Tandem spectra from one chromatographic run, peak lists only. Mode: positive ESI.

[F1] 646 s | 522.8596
85.1047	53
133.0814	48
184.8887	100
187.9303	45
269.1211	49
270.3131	83
282.3153	49
283.1717	47
292.8384	49
315.1507	51
320.8669	67
441.2945	62
442.2998	65
457.2674	59
457.3607	85
480.5061	46
483.3389	46
485.7935	45
486.2715	45
489.3256	50
501.9940	53
518.3696	52
519.3757	45
520.2830	50
520.5854	94
521.1829	100
521.2575	47
521.3074	58

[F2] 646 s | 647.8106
145.1309	26
152.1456	25
172.1171	26
184.8879	25
226.9500	45
262.9424	26
281.2465	25
294.9292	26
327.2670	24
333.1988	50
335.2168	91
335.2881	30
336.2287	33
391.2422	60
392.2478	38
407.1933	28
430.9143	25
432.2104	32
440.9394	24
472.3072	32
476.2024	25
559.4322	27
612.4146	32
630.4880	25
644.3875	42
645.3831	60
645.4750	100
645.6961	25

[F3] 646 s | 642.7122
143.0340	11
165.1671	12
201.1602	12
226.9560	21
227.9594	10
255.2564	14
283.2647	29
301.9962	12
311.3071	14
313.2780	12
320.8844	13
333.2083	21
333.9378	10
361.2450	10
373.2244	10
389.2208	10
394.2341	12
430.2092	26
430.9295	12
432.2104	10
472.1083	12
606.3635	10
611.4105	10
639.4083	89
639.5176	13
640.4353	100
640.5680	22
640.9464	34

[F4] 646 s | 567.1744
158.9634	30
190.0583	18
226.9495	100
235.1741	17
252.1635	14
259.1908	15
283.2554	12
292.9576	12
294.9373	27
362.9226	47
377.1476	15
402.9327	12
430.9091	41
432.9253	12
436.2642	13
458.9510	15
461.2770	17
465.3884	14
489.3520	29
490.3526	18
497.2439	13
498.9145	25
501.3896	71
502.3972	16
532.2871	16
532.8610	13
564.3163	14
565.2192	16

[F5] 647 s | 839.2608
137.0937	9
158.9617	25
165.1518	10
226.9519	100
227.9583	23
270.9848	16
281.9510	10
293.9938	9
294.8643	9
348.2541	13
349.2545	10
362.9274	14
441.2942	22
442.3025	12
483.2227	10
505.8753	10
554.9048	10
566.8868	16
634.8710	19
700.5412	15
702.8631	19
703.9113	11
771.4890	19
835.5633	15
835.6104	14
836.5723	11
837.4943	17
837.5715	10

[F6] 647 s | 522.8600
127.0349	45
158.9644	45
184.8884	48
207.1873	39
226.9554	42
231.2003	40
252.8794	69
270.3124	95
271.3192	54
298.3494	51
367.3859	44
391.6704	39
417.2479	64
441.2972	52
453.2997	43
456.3295	39
457.3560	77
458.3566	49
477.2497	47
485.2942	43
487.5934	44
514.3552	43
520.3099	55
520.3501	64
520.4078	84
520.5892	41
521.2982	100
521.3452	45

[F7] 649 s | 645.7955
158.9602	14
171.2100	10
209.1133	11
226.9501	17
231.0278	11
244.9864	11
306.8912	11
313.2707	18
333.2018	100
334.2082	45
335.2518	23
336.2088	15
371.1761	11
375.2028	12
389.2262	13
390.2344	17
421.3749	10
442.8701	17
459.2880	10
547.4049	18
563.4007	18
575.4324	11
642.3973	13
642.4468	17
642.6261	11
642.9231	11
643.3851	27
643.4626	25

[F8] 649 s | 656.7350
88.0445	31
158.0751	36
158.9682	36
165.0802	33
166.0864	29
190.9179	34
222.9437	31
233.9766	34
245.0736	34
273.1443	29
279.2083	29
280.2099	31
282.0881	31
290.2058	31
297.2780	31
357.2327	31
366.9092	36
372.2757	29
405.2125	34
444.2289	100
445.2318	54
446.2317	38
452.9651	35
466.2173	40
535.4456	29
551.3535	29
589.4411	74
654.4442	31

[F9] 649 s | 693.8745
131.9386	32
226.9545	37
242.2814	30
248.1512	33
265.9580	29
278.1819	32
309.2834	33
311.2888	29
312.2999	29
313.2773	46
326.2924	29
348.2540	94
354.8788	31
362.9261	29
369.1612	29
371.1671	30
381.2608	100
382.2609	40
405.2485	31
437.2775	37
440.3507	29
479.2598	29
488.9034	32
605.5165	34
666.4680	34
690.3416	29
690.5027	76
691.4923	38

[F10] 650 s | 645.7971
313.2735	30
333.2025	100
334.2040	21
389.2294	17
533.3831	9
548.4048	9
643.4467	19

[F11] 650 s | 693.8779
94.0658	17
119.0856	18
130.1596	16
196.0935	54
203.0297	17
217.9276	16
252.8840	17
257.2541	17
311.2968	16
326.2705	18
327.2776	18
348.2515	56
381.2595	100
382.2637	26
430.2920	16
437.2892	18
439.3404	17
455.3094	16
461.3194	17
507.4358	17
559.4459	17
629.5108	17
650.4292	35
690.5023	38
691.4172	24
691.4570	24
691.4886	20
691.5349	34

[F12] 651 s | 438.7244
125.1268	52
199.1026	43
204.1852	36
214.2510	41
215.0879	33
242.2819	46
243.2890	45
272.2175	36
301.1693	100
306.9989	34
315.1535	34
325.1179	38
337.6930	45
354.1254	39
371.1604	23
372.1640	35
379.9228	49
433.3018	41
436.2141	38
436.3419	43
436.4717	33

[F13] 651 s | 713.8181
151.0284	6
176.0679	5
179.1037	6
226.9524	12
227.9546	16
274.1116	6
297.2537	6
300.1145	5
313.2778	6
322.2578	7
322.8724	5
330.7566	6
333.2020	11
334.2023	7
348.2490	5
389.2291	13
428.2061	6
490.3733	5
615.8261	5
645.4722	100
646.4735	41
647.4799	24
648.4764	12
650.4517	5
667.4426	6
710.4722	9
711.4321	15
711.7759	5

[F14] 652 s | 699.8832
109.0997	6
158.9631	15
168.0976	6
196.0947	60
197.0980	7
198.0972	5
222.9231	5
226.9525	18
255.8133	5
280.2635	5
311.0181	5
348.2512	100
349.2543	41
357.1579	5
362.9294	21
374.2662	9
375.2857	5
430.9154	44
498.9099	7
526.4301	18
566.8925	11
652.4368	8
655.4236	5
696.4843	5
696.5323	6
697.4009	8
697.4552	9
697.6532	5

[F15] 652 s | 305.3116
150.1254	70
262.1111	59
303.1031	76
303.1926	100
305.3157	68

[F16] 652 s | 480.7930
135.0096	11
155.0654	9
199.0917	9
207.1387	10
210.1102	9
227.1944	8
254.1454	11
312.0928	9
331.7422	10
389.2292	11
400.2021	9
408.7129	8
411.2227	9
417.1100	9
433.3358	10
434.2558	10
441.2987	100
442.3006	31
442.3407	9
443.3024	18
455.2254	11
463.8151	10
472.8701	10
474.8191	12
477.2370	9
478.3150	8
478.5331	11
479.2454	9

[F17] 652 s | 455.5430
130.1599	87
171.0072	63
175.0138	68
184.9017	76
184.9747	71
191.1904	100
201.7874	71
203.0585	57
252.8877	100
268.3029	85
273.0723	59
289.0920	59
315.1562	71
352.2921	59
371.1713	68
411.1985	63
413.2875	79
436.4020	62
453.2572	47
453.3044	63
453.3697	54
453.7875	72

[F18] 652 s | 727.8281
129.9851	53
132.1033	59
142.0627	57
147.1105	49
185.0830	55
189.1709	55
192.0773	55
266.0946	51
301.1743	51
309.1752	49
311.2252	59
322.8731	55
339.2970	58
391.2691	57
430.9178	49
441.2856	86
442.8975	52
446.2367	54
496.2694	51
524.8329	51
539.3342	51
645.4741	100
657.3639	54
685.4386	49
686.4294	60
725.4885	55
725.5454	76
725.6954	49

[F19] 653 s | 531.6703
111.0767	27
133.0908	28
146.1228	26
152.1630	29
158.9591	31
226.9529	67
227.9515	28
275.1946	56
279.1978	50
294.9331	29
308.8920	29
318.7998	35
331.1880	33
357.1504	29
395.2146	30
460.2784	30
464.2824	27
465.2188	27
480.9082	30
486.3820	39
493.3352	28
497.3072	39
509.4310	37
528.3568	27
528.4940	36
529.3188	100
529.3918	67
529.8204	80

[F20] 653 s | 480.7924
166.0918	18
171.0072	13
184.8963	17
188.1025	17
207.0071	13
243.9352	12
254.9835	12
281.1169	17
285.2283	14
315.1583	13
343.1893	15
345.9074	16
357.1843	16
406.4034	12
410.9807	14
411.2278	16
413.1971	14
436.9925	14
441.2975	100
441.3756	23
442.3007	15
443.3011	26
445.3947	11
463.3055	17
478.1233	8
478.3224	11
478.4157	17
479.2549	26

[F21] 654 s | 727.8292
109.0686	45
175.1165	38
187.1078	37
197.9788	42
217.1050	44
226.9506	75
252.8863	60
254.9549	38
299.1991	40
307.2262	40
311.2013	37
320.8600	39
348.2426	45
356.0646	47
419.0628	43
430.9123	38
473.3116	37
562.4206	39
592.8234	57
645.4660	53
647.4729	38
657.5461	47
658.4392	48
680.5391	39
685.4327	100
686.4429	51
724.6039	38
725.4489	64

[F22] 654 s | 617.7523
124.0833	62
173.0741	55
199.1592	59
209.1251	79
226.9455	100
232.0453	51
242.1703	63
253.8854	58
306.1612	66
311.1586	59
345.9223	57
419.2967	79
441.2410	66
442.2990	55
463.3012	57
481.2699	54
492.2875	53
548.2610	57
550.4435	75
561.0012	54
572.5254	62
585.3311	58
602.3879	61
614.3404	84
614.4260	90
615.0229	70
615.3862	82
615.4627	61

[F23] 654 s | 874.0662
158.9663	10
181.1174	7
226.9487	25
259.2041	7
265.9551	12
280.2735	8
327.9121	7
343.1377	7
350.0532	8
362.9227	7
381.1696	7
430.9128	8
438.5009	17
441.2990	83
442.3033	27
443.3080	8
451.3580	7
455.3096	100
456.3165	21
457.3207	7
469.9198	8
485.8775	7
496.3360	7
514.2744	7
535.1838	7
545.4787	8
770.8448	7
870.6935	7

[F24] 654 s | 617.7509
165.1290	46
199.1703	51
225.1088	49
226.9495	76
280.1891	50
283.1473	50
299.2162	44
336.9284	49
362.9288	50
397.2581	47
412.9432	49
481.1917	50
481.2615	95
491.3044	50
505.4106	54
515.2628	52
538.4271	100
565.3497	49
567.7697	50
571.4540	51
573.3443	56
584.3829	49
614.3480	78
614.4681	56
615.3847	90
615.4558	78
615.4925	71
615.5800	55

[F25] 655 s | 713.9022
146.1131	15
153.0921	16
210.1114	55
211.1121	12
226.9515	18
250.1551	12
291.2000	14
306.9054	13
313.2702	14
333.1971	30
334.2011	20
348.2505	84
349.2485	28
350.2558	14
382.3045	14
388.2776	29
446.3123	14
462.2952	14
526.4226	34
547.3900	21
645.4692	100
646.4737	56
690.5147	13
695.4852	14
710.4239	15
711.4234	59
711.4895	20
712.2922	12

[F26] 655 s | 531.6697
120.9866	35
122.0966	29
132.9898	33
189.0177	31
226.9500	100
226.9874	29
254.2881	32
275.1937	27
279.1988	28
282.3190	34
293.2134	39
325.1078	26
387.2846	27
390.1443	30
403.2288	26
405.0006	27
430.3052	28
430.9162	36
447.1870	30
449.2257	27
456.3127	29
468.3510	30
471.8106	35
487.2950	27
492.3369	29
501.4019	33
529.3102	78
529.4042	27

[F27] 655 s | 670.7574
94.0660	47
122.0944	37
131.0899	42
200.9545	36
226.9503	91
245.1080	37
247.1182	46
249.1648	36
280.0769	43
283.2703	41
308.0672	46
311.2968	96
362.9235	92
393.2117	42
418.2477	41
430.9182	46
458.2417	54
465.8999	36
498.9101	46
517.2293	38
540.4205	36
603.4282	36
639.3826	38
640.4396	37
653.1553	41
667.4081	100
668.4077	38
668.6094	66

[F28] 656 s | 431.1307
90.9735	5
107.9639	6
127.1472	6
141.1630	8
149.0232	11
150.0219	7
158.9624	29
167.0368	8
177.1100	8
184.0721	7
190.0916	6
191.0970	6
193.1266	7
216.9219	7
226.9511	100
228.9603	12
288.0714	6
300.9017	6
311.2991	6
316.8880	6
327.2028	6
340.3535	6
362.9229	10
366.9555	6
415.2491	6
416.2533	6
428.3596	8
429.3206	12

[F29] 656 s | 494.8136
141.1677	14
151.9692	16
158.9651	12
167.0625	10
226.9517	42
227.1358	11
270.3174	13
270.9755	11
294.9276	18
331.6844	10
352.1149	11
357.8879	11
362.9242	15
364.4064	13
373.1136	12
436.4895	17
455.3138	100
456.3140	25
457.3217	11
458.3383	13
480.8167	12
490.8153	10
492.3305	12
492.5473	21
492.7876	13
493.1763	10
493.2252	22
493.2943	15

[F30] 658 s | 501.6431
90.9735	6
123.1100	5
132.9899	8
158.9668	18
173.0820	6
184.8874	6
185.8879	7
189.1628	6
201.0872	6
216.1285	5
226.9500	100
227.9568	13
265.1608	7
265.9617	6
294.9378	7
319.1446	6
332.1665	7
347.1150	6
363.9380	6
368.9521	6
388.8499	9
417.1062	6
430.9065	6
437.2338	12
438.3871	6
457.3318	7
498.3640	6
499.2794	6

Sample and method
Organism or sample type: Cyanobacteria
Mass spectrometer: maXis
Preparation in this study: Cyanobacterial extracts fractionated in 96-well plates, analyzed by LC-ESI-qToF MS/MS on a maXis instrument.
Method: LC-ESI-qToF MS/MS, maXis
Study: Cyanobacteria
Accession: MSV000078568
